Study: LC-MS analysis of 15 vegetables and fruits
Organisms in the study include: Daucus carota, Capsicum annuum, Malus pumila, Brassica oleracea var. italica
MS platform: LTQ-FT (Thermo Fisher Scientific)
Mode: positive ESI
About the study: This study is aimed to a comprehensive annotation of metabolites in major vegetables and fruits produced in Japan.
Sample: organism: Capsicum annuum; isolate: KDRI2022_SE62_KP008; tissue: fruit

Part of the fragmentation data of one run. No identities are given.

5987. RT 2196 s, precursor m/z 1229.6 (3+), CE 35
1158.2 48
1181.8 13
1354.4 13
1366.9 8
1538.6 100
1565.0 7
1603.4 9
1638.7 8
1671.1 30
1671.9 74

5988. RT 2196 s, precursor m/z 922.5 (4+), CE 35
806.9 10
868.1 28
886.1 14
1025.4 12
1043.7 13
1099.8 11
1113.9 32
1114.9 100
1158.3 9
1365.6 13

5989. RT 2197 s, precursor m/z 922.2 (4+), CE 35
835.6 19
836.4 22
857.5 29
868.2 69
886.1 30
887.8 19
1093.2 21
1114.0 100
1157.2 23
1365.5 23

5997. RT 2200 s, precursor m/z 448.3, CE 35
136.9 5
165.0 15
183.0 4
209.1 3
227.1 100
286.2 66
335.2 3
353.1 6
371.2 5
389.1 38

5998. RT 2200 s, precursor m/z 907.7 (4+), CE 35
849.7 25
864.7 27
996.2 21
1033.0 18
1087.5 24
1095.1 100
1140.5 18
1153.5 20
1160.7 18
1323.6 19

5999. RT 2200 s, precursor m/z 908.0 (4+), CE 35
735.8 5
780.7 3
829.0 4
853.5 10
872.2 3
882.5 4
978.5 3
1089.6 4
1095.2 100
1143.0 3

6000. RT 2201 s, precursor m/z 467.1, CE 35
214.7 3
304.7 2
347.1 6
385.3 2
387.3 3
431.2 13
449.1 100
458.0 5

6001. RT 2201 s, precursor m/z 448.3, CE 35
165.0 17
227.1 100
228.1 58
286.1 56
287.2 56
329.1 24
353.1 16
389.2 27
390.2 33
431.1 53

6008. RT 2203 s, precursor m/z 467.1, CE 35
329.1 3
347.0 3
387.2 3
413.1 3
431.2 18
449.1 100

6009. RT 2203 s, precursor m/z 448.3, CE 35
227.0 81
228.1 76
286.2 46
287.3 71
329.0 46
383.2 21
389.1 23
390.2 46
413.2 27
431.2 100

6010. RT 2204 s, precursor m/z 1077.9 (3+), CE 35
884.4 3
1020.7 100
1174.8 28
1225.3 25
1274.8 8
1332.4 19
1381.9 12
1446.4 5

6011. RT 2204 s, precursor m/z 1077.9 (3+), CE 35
1020.9 100
1021.8 3
1174.6 16
1175.2 18
1225.1 10
1225.8 17
1274.9 9
1332.4 19
1381.9 12
1382.8 4

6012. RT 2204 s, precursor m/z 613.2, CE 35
229.2 10
367.2 6
385.2 8
455.3 20
466.2 7
467.0 16
477.2 10
559.1 6
577.1 50
595.2 100

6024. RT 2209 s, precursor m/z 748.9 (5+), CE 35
813.6 8
850.0 41
854.4 100
878.4 8
890.6 13
895.2 32
902.7 10
903.5 16
907.4 26
908.0 13

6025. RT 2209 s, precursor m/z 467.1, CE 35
305.1 2
347.2 3
383.1 2
413.1 3
431.1 18
449.1 100

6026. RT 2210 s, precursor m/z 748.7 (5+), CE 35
784.8 12
849.9 33
854.2 100
874.4 7
878.8 7
890.7 14
895.1 41
903.3 24
907.5 36
1100.8 6

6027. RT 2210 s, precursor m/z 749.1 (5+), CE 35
813.5 8
850.1 49
854.4 100
886.3 7
890.7 18
895.1 37
903.0 23
904.0 8
907.3 20
907.9 20

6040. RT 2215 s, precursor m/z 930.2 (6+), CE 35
1051.3 86
1057.6 37
1070.8 26
1074.3 21
1076.3 30
1077.0 19
1079.0 19
1080.1 85
1089.7 20
1093.5 100

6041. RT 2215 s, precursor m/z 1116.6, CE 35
1051.9 51
1054.4 66
1057.1 45
1069.4 50
1072.9 82
1075.6 50
1086.6 54
1090.1 100
1096.5 51
1098.7 48

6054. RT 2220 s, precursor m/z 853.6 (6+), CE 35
840.8 10
842.7 13
971.9 8
972.6 23
975.8 26
976.5 12
991.5 16
994.5 17
995.2 32
998.6 100

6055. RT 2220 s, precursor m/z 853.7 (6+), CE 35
840.6 11
842.1 11
845.0 9
972.4 20
976.1 44
988.9 8
991.5 12
994.8 31
995.4 27
998.6 100

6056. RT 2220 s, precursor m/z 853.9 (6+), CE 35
840.6 14
842.7 13
843.5 15
972.4 25
975.8 37
976.4 24
995.0 41
995.7 14
998.0 13
998.7 100

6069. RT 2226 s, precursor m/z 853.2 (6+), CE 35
839.3 9
840.5 16
842.0 9
843.5 16
972.0 11
976.1 39
991.7 16
994.8 31
995.4 25
998.6 100

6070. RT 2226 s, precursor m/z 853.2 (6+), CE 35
841.8 8
842.8 10
843.5 9
972.4 19
976.2 44
991.5 18
994.5 14
995.3 29
998.0 9
998.7 100

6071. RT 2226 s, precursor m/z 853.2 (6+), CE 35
839.0 10
840.6 8
843.3 12
972.4 11
976.0 42
984.2 7
991.3 13
995.1 44
998.5 100
1000.4 11

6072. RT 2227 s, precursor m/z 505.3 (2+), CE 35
182.0 23
219.1 22
247.0 29
310.3 25
634.4 23
682.3 12
700.3 82
763.4 100
828.4 98
829.4 14

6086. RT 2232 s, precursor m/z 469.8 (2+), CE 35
300.0 55
382.2 56
396.4 72
405.5 61
452.0 41
460.9 90
526.3 79
639.4 100
678.4 43
791.5 40

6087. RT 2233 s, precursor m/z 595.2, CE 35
457.3 10
458.1 25
476.2 8
500.2 5
512.2 10
524.2 5
530.1 12
542.2 6
560.2 24
578.0 100

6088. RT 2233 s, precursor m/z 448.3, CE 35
136.9 9
153.1 3
164.9 14
209.2 3
227.1 59
286.3 5
335.2 3
353.2 18
371.1 34
389.2 100

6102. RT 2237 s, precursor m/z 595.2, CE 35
457.2 7
458.1 27
476.1 9
500.2 4
512.2 9
524.2 6
530.2 12
542.1 8
560.1 25
578.0 100

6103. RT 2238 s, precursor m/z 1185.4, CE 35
567.3 8
638.3 16
709.3 31
710.3 5
780.4 71
829.4 12
1148.7 10
1149.5 100
1150.2 15
1156.8 6

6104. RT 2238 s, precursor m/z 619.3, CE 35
200.1 19
217.1 100
544.0 19
560.5 22
575.2 25
580.4 26
581.4 28
588.5 26
601.2 97
610.8 23

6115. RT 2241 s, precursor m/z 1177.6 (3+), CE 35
1020.8 17
1121.2 6
1225.1 10
1225.7 10
1274.9 7
1332.4 17
1381.9 13
1530.2 67
1530.8 100
1566.1 6

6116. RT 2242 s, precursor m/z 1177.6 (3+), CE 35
1020.7 9
1101.3 3
1225.3 12
1274.7 3
1332.0 6
1332.7 6
1381.8 8
1446.6 3
1530.5 100
1566.3 3

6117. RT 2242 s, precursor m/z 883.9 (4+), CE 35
783.5 19
1020.7 50
1090.7 14
1095.6 15
1121.0 19
1128.7 26
1174.8 100
1202.1 15
1225.0 14
1225.7 15

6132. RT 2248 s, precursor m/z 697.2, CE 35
473.1 47
559.2 7
577.2 27
601.2 8
613.2 15
625.2 8
631.1 13
643.1 13
661.2 35
679.1 100

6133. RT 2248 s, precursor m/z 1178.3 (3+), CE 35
1020.9 13
1044.7 4
1090.8 5
1225.5 16
1274.8 5
1332.4 13
1381.8 13
1530.2 52
1530.9 100
1566.2 4

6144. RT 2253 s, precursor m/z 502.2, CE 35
230.9 26
286.9 14
304.8 100
340.2 27
413.1 8
456.5 7
466.3 6
482.7 6
484.2 30
493.6 9

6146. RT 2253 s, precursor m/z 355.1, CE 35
144.9 3
162.9 100

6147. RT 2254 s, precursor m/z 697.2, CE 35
473.2 53
577.2 25
583.2 6
601.1 7
613.1 16
625.2 9
631.1 17
643.1 13
661.1 41
679.1 100

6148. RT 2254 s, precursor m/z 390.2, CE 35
119.0 10
147.0 15
165.0 28
182.9 100
344.4 3

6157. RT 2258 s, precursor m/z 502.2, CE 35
165.0 3
230.9 19
286.6 5
287.2 4
305.0 80
340.2 100
411.1 4
484.0 10
484.7 6
493.0 5

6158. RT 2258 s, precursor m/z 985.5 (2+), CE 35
888.3 53
931.7 17
940.9 16
953.5 18
1017.3 22
1082.4 100
1312.5 21
1355.6 27
1666.6 16
1684.6 18

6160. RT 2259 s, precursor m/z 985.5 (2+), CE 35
799.6 59
842.4 84
846.3 66
1055.9 55
1150.2 94
1164.2 72
1177.5 100
1355.4 64
1408.6 69
1684.5 49

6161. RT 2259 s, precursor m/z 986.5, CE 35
615.2 24
616.2 28
658.2 29
871.3 19
888.3 100
889.4 69
932.4 65
941.4 52
953.5 50
954.7 21

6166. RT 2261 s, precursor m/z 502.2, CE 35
231.0 12
248.9 3
286.8 7
304.9 63
322.9 3
340.3 100
355.5 3
443.3 3
445.0 4
484.3 6

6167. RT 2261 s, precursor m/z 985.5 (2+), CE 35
833.8 35
882.3 31
883.6 32
913.1 50
927.5 34
932.1 38
952.4 30
1260.6 37
1263.5 32
1666.6 100

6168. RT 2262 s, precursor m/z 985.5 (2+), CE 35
658.3 12
870.3 19
888.3 50
940.9 17
953.4 25
1017.3 20
1082.4 100
1312.4 21
1355.6 36
1684.5 13

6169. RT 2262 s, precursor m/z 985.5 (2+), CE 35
834.0 21
888.2 67
889.3 37
941.3 28
953.4 24
954.4 24
1082.4 75
1083.5 100
1355.6 26
1356.5 29

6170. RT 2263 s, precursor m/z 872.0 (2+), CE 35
622.5 8
790.5 88
827.4 13
861.4 11
917.2 8
935.3 24
953.3 100
954.3 9
1121.6 9
1289.7 12

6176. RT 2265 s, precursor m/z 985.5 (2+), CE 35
662.5 69
791.0 57
802.1 84
869.4 58
926.7 64
930.7 69
940.9 100
941.9 79
1124.4 71
1355.6 69

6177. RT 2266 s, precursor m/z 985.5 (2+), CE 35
870.3 20
888.3 36
940.9 18
953.4 36
1017.3 27
1082.4 100
1312.5 31
1355.4 34
1666.5 15
1684.5 15

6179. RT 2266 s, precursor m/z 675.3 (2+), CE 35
282.1 2
300.0 2
429.2 26
528.1 100
562.3 3
604.0 38
657.1 5

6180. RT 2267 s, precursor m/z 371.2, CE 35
132.9 100
176.9 76
191.1 7
209.1 24
221.0 19
239.1 7
265.1 18
283.1 32
327.2 30
353.1 23

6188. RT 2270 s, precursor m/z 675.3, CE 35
300.1 3
429.2 23
528.1 100
562.3 3
603.8 4
604.5 3
657.1 4

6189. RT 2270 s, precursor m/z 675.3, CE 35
429.1 17
430.1 22
528.1 44
529.1 100
563.2 3
564.5 3
604.3 9
604.9 5
657.0 3
658.3 9

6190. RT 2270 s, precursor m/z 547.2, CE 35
223.1 9
385.2 100

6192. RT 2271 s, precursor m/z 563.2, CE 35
234.2 3
251.1 10
401.2 100
415.1 2
473.2 4
497.1 3
515.1 4
527.2 2
545.1 8
546.3 5

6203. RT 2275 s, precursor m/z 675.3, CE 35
300.0 3
429.2 25
528.2 100
562.3 4
657.3 5

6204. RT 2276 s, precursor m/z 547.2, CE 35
223.1 7
385.2 100

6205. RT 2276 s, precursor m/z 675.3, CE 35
300.1 4
429.0 22
430.2 23
528.1 66
529.2 100
562.1 2
563.2 5
604.9 3
657.2 6
658.1 8

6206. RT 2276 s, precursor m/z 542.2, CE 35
200.9 18
344.9 37
354.7 14
409.1 12
489.2 12
503.3 14
506.9 31
523.5 20
524.6 100
532.5 16

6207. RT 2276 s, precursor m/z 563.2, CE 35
401.1 100

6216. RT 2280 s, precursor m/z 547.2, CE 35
223.0 9
385.2 100

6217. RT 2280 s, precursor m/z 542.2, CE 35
200.9 14
309.1 26
345.0 27
362.7 36
506.5 23
507.2 15
522.8 16
524.5 100
525.4 14
527.6 16

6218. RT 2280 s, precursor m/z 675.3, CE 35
300.0 3
301.0 2
429.0 15
430.1 20
528.1 43
529.2 100
563.1 3
657.9 5
658.5 4

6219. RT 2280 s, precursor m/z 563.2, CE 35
401.1 100

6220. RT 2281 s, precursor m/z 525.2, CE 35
219.0 29
348.1 40
407.4 21
430.1 19
474.1 22
482.5 19
507.2 100
511.3 62
515.6 32
516.2 29

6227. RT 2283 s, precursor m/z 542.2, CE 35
309.0 61
345.0 56
362.8 78
409.1 37
489.0 21
506.6 33
507.4 14
524.5 100
525.4 12
533.0 20

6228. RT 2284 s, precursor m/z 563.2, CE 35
239.0 2
401.1 100

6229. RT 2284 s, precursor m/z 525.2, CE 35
363.1 19
382.6 11
405.3 11
416.2 9
483.1 11
493.4 25
506.6 22
507.3 100
510.4 38
511.1 9

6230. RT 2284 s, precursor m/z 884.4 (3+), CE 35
775.4 15
784.3 11
821.7 5
848.7 29
854.7 100
866.4 11
955.4 5
995.4 10
1084.5 7
1567.6 6

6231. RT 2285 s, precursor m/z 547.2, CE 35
223.0 7
385.1 100
386.1 24

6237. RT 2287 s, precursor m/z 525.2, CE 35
342.2 18
345.2 21
443.7 20
460.9 34
489.6 22
490.2 27
496.0 36
506.9 100
510.0 26
515.7 24

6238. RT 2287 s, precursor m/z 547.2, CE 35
223.1 7
385.2 100
386.2 15

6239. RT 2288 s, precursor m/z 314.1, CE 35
160.9 5
193.0 100
227.0 2
269.5 5
295.6 2
296.3 3

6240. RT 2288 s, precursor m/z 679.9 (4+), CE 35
607.7 36
608.3 56
623.2 100
668.3 8
755.4 7
797.6 12
798.6 6
830.6 62
894.4 16
895.5 7

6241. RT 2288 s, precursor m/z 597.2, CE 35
457.2 3
469.3 4
475.2 4
477.1 5
525.2 3
543.2 10
543.9 4
561.1 92
579.1 100
585.1 6

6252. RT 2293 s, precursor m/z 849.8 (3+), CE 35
611.3 40
800.4 25
903.9 66
964.7 16
966.0 15
968.6 100
1052.6 63
1150.5 81
1151.2 20
1200.2 95

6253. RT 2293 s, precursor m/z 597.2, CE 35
458.9 5
475.1 5
476.2 3
535.8 2
543.1 6
561.2 77
579.1 100
585.7 8
587.5 3
588.5 3

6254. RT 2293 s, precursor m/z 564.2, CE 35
401.1 34
402.2 8
528.1 4
546.2 100

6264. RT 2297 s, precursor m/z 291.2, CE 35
237.1 63
255.1 100
273.0 46

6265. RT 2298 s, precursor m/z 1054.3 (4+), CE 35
1008.9 28
1016.9 41
1032.2 30
1128.6 52
1234.1 44
1235.8 100
1241.8 66
1248.0 84
1267.2 30
1355.6 50

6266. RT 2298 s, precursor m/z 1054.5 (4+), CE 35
512.2 16
1017.0 26
1128.6 30
1171.8 29
1234.4 100
1235.9 46
1241.8 30
1248.0 27
1290.6 33
1355.9 15

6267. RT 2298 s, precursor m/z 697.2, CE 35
473.2 10
491.1 18
535.2 5
539.2 8
541.1 5
559.1 55
577.1 9
643.2 20
661.1 47
679.1 100

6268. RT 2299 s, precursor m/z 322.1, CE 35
121.9 100
183.0 20
201.0 32
233.0 5
277.2 3
286.1 9
291.1 3
304.1 53
305.1 6
313.0 3

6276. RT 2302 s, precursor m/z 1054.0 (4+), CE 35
955.4 33
975.3 45
1016.2 30
1020.0 44
1058.6 48
1121.1 28
1192.9 30
1211.9 44
1235.8 100
1247.6 41

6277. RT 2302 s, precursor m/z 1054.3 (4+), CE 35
944.9 20
1017.1 28
1182.1 21
1234.4 43
1235.7 100
1236.4 59
1242.0 85
1247.6 51
1290.3 52
1355.6 19

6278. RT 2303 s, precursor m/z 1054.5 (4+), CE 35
512.3 17
1095.9 22
1128.8 24
1171.9 40
1200.7 21
1234.5 100
1235.9 38
1241.8 20
1290.7 39
1355.8 20

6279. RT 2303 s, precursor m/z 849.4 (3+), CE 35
718.0 16
768.4 26
797.3 25
875.4 53
1011.3 18
1017.9 41
1018.6 13
1073.5 17
1082.4 56
1166.6 100

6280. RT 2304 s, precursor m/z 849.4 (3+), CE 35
768.6 21
797.3 30
831.0 23
875.3 47
932.9 16
1018.1 60
1072.2 21
1073.6 21
1082.5 60
1166.6 100

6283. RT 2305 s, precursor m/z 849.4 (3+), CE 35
718.0 19
768.4 17
797.3 29
875.5 56
924.8 13
1018.0 42
1073.6 22
1082.5 46
1157.7 11
1166.6 100

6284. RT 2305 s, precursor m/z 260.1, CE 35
126.9 2
200.0 19
216.0 100
242.0 10

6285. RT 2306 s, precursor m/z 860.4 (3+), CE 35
769.3 52
811.3 100
819.9 66
827.0 66
903.9 79
927.4 73
941.5 55
977.4 91
1027.1 64
1216.6 92

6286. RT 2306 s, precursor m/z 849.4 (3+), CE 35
749.2 33
758.1 23
831.4 23
875.5 46
1011.1 28
1018.1 77
1033.8 24
1082.5 37
1157.5 27
1166.5 100

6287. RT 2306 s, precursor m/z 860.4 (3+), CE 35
745.4 40
760.3 40
773.4 41
796.0 64
811.3 94
923.9 49
970.9 41
983.5 39
988.4 37
1216.5 100

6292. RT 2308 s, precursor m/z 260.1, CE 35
126.9 2
200.0 21
216.0 100
242.0 10

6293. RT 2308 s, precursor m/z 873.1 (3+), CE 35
717.9 30
768.6 24
850.3 24
944.8 35
958.9 78
1053.5 49
1073.6 87
1109.1 28
1118.0 73
1202.0 100

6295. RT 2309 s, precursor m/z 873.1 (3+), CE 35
717.9 26
768.4 21
769.0 14
1053.5 46
1073.7 75
1082.5 23
1109.2 31
1118.0 71
1118.7 26
1202.3 100

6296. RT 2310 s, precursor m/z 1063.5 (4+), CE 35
721.3 26
1001.3 24
1019.5 23
1024.6 39
1047.0 33
1161.8 21
1173.6 26
1180.7 26
1261.7 32
1303.2 100

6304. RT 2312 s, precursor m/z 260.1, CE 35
200.0 21
216.0 100
242.0 10

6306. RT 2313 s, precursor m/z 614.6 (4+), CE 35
554.5 68
560.4 22
662.4 30
737.9 72
744.0 96
777.4 100
781.4 23
784.6 29
790.6 67
840.1 42

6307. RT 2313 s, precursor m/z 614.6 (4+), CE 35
389.4 18
554.5 83
560.4 21
662.4 27
738.0 62
744.1 100
777.4 75
781.6 30
790.6 58
840.1 36

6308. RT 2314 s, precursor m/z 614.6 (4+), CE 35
389.2 20
554.2 62
560.4 29
662.3 25
737.9 53
743.9 100
777.3 82
781.3 28
790.5 50
840.0 42

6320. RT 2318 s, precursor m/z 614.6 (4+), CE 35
554.4 73
560.4 24
662.4 24
737.9 58
743.9 100
777.4 91
781.6 34
784.6 22
790.6 64
840.1 41

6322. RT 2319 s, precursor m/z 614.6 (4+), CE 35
554.3 58
560.3 22
662.3 26
737.8 55
743.9 90
777.4 100
781.4 24
784.4 23
790.5 65
840.0 30

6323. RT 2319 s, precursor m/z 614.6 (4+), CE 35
554.5 63
560.5 24
598.7 20
662.3 22
738.0 51
744.0 100
777.4 74
781.6 36
790.6 55
840.1 32

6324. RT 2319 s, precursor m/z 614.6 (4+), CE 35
554.6 96
560.5 41
598.9 41
738.1 72
743.7 58
744.3 83
777.4 100
781.6 48
790.4 43
840.2 44

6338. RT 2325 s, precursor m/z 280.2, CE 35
221.0 100

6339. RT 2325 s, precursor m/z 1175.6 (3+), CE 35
892.5 34
913.0 31
1160.9 52
1254.6 56
1308.9 100
1408.7 65
1494.7 77
1605.0 39
1625.5 39
1781.0 33

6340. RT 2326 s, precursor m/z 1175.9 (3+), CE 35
914.3 27
1067.5 27
1114.6 31
1156.9 49
1296.5 100
1305.4 24
1369.9 34
1443.8 80
1668.9 50
1725.2 27

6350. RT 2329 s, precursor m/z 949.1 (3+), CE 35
831.9 61
882.4 53
899.9 32
989.3 44
1053.4 74
1118.0 74
1187.5 58
1202.1 55
1300.1 53
1349.7 100

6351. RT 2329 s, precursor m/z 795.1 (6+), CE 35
771.0 23
773.4 26
776.5 66
898.6 24
902.0 30
905.3 100
915.8 37
917.8 34
921.5 45
1122.1 31

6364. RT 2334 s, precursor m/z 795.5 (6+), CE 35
773.6 37
776.6 84
898.1 47
901.7 77
905.1 100
905.7 36
915.8 33
917.9 45
921.4 52
1122.2 38

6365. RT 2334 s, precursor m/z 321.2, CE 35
128.0 18
129.0 17
177.0 6
190.1 5
247.1 37
248.1 8
265.1 26
290.1 31
303.2 5
304.1 100

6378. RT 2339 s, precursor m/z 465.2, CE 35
314.2 2
334.2 10
343.2 7
360.2 100
378.1 3
419.2 2
447.2 8

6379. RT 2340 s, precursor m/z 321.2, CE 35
128.0 22
129.0 19
177.0 7
190.1 5
247.1 42
248.2 6
265.1 31
290.2 34
303.1 7
304.3 100

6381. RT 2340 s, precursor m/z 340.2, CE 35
104.8 4
178.0 4
230.9 20
233.0 35
248.9 17
251.0 6
266.1 3
286.9 14
304.8 100
322.3 8
